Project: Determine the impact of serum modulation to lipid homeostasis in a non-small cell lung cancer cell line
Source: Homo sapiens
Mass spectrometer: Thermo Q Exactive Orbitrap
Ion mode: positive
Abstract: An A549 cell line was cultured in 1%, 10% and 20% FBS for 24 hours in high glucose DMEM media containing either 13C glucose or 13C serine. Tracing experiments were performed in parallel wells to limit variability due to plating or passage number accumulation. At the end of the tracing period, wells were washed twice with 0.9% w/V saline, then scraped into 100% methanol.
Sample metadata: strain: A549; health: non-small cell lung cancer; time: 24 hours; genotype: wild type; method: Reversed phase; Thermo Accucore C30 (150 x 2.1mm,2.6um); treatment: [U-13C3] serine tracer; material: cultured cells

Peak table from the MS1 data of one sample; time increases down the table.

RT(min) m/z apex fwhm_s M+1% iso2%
20.82 644.595 2.8e5 9 51 93
20.82 652.624 9.9e4 6 - -
20.82 504.497 9.5e4 23 - -
20.83 802.634 3.0e5 17 - -
20.83 628.587 1.2e5 8 - -
20.83 634.614 9.3e4 5 - -
20.84 674.645 1.2e5 5 - -
20.84 829.710 9.7e4 9 - -
20.86 830.709 1.1e5 5 - -
20.87 863.698 1.8e5 11 62 70
20.88 503.493 3.1e5 24 - -
20.88 876.685 1.5e5 15 - -
20.88 563.534 1.5e5 36 - -
20.88 845.728 1.5e5 11 - -
20.88 522.561 1.4e5 5 - -
20.89 805.708 2.7e5 10 37 -
20.89 919.697 1.2e5 14 - -
20.90 776.653 4.6e5 12 41 -
20.90 892.677 3.4e5 13 54 -
20.90 938.837 1.8e5 6 - -
20.90 1314.314 8.6e4 9 - -
20.91 853.652 4.0e5 7 - -
20.91 510.479 2.4e5 92 - -
20.91 946.725 1.0e5 16 - -
20.91 879.702 9.4e4 15 - -
20.91 759.572 8.6e4 16 - -
20.92 852.683 5.7e5 12 - -
20.92 866.661 2.7e5 12 59 -
20.92 814.688 2.4e5 13 - -
20.92 918.693 2.3e5 13 - -
20.92 818.829 1.0e5 7 - -
20.93 854.654 6.7e5 6 52 -
20.93 852.647 4.4e5 5 - -
20.93 1068.347 2.0e5 6 96 104
20.93 922.660 1.3e5 15 62 -
20.93 762.598 1.2e5 18 - -
20.93 906.672 1.1e5 13 89 -
20.93 824.649 9.6e4 10 - -
20.94 620.577 1.5e5 6 - -
20.94 790.632 1.1e5 10 - -
20.94 838.182 9.5e4 7 - -
20.94 549.416 9.2e4 24 - -
20.94 520.395 8.8e4 21 - -
20.94 905.668 8.7e4 10 - -
20.95 630.618 7.2e5 6 48 40
20.95 670.610 5.8e5 6 51 44
20.95 989.783 5.8e5 6 115 -
20.95 652.651 3.2e5 5 43 -
20.95 853.687 3.0e5 12 35 -
20.95 878.699 1.6e5 15 - -
20.95 477.464 1.5e5 31 - -
20.96 989.283 2.9e5 5 - -
20.96 895.640 2.0e5 13 62 76
20.96 733.554 1.4e5 28 - -
20.96 839.186 1.3e5 11 - -
20.98 804.640 3.7e5 17 52 -
20.98 778.801 2.0e5 9 64 -
20.99 803.637 2.5e5 17 - -
20.99 654.602 1.4e5 12 - -
20.99 638.627 1.3e5 11 - -
20.99 637.623 1.2e5 6 - -
20.99 924.667 9.9e4 11 - -
21.00 628.587 1.8e5 6 48 -
21.00 762.594 9.8e4 22 - -
21.00 569.550 9.0e4 4 - -
21.00 591.533 8.9e4 4 - -
21.01 527.504 1.3e5 49 - -
21.02 664.651 1.7e5 6 42 -
21.02 662.644 1.3e5 6 - -
21.03 768.671 4.3e5 9 50 -
21.03 663.647 9.7e4 5 - -
21.03 794.687 9.4e4 9 - -
21.03 746.569 8.5e4 4 - -
21.04 624.629 1.6e5 7 65 100
21.05 533.541 4.9e5 29 38 17
21.05 818.664 4.7e5 20 54 17
21.05 822.673 3.2e5 21 - -
21.05 657.585 2.5e5 7 - -
21.05 661.538 1.0e5 9 - -
21.06 526.501 3.3e5 116 - -
21.06 630.333 1.2e5 6 - -
21.06 397.237 9.3e4 193 - -
21.07 509.475 7.5e5 134 - -
21.07 823.677 1.6e5 19 - -
21.09 495.459 1.4e5 807 - -
21.09 591.564 1.3e5 109 - -
21.10 828.719 1.3e5 5 - -
21.10 826.713 1.0e5 6 - -
21.10 731.762 8.8e4 6 - -
21.11 748.790 2.7e5 8 57 -
21.11 1026.292 2.4e5 5 194 -
21.11 848.691 8.7e4 4 - -
21.13 650.635 6.9e5 6 39 -
21.13 690.627 5.2e5 5 35 -
21.13 894.694 3.7e5 14 60 -
21.13 688.621 3.5e5 5 67 -
21.13 786.636 1.1e5 11 - -
21.13 908.790 9.2e4 5 69 -
21.14 556.530 6.4e5 8 37 -
21.14 638.636 4.0e5 5 33 -
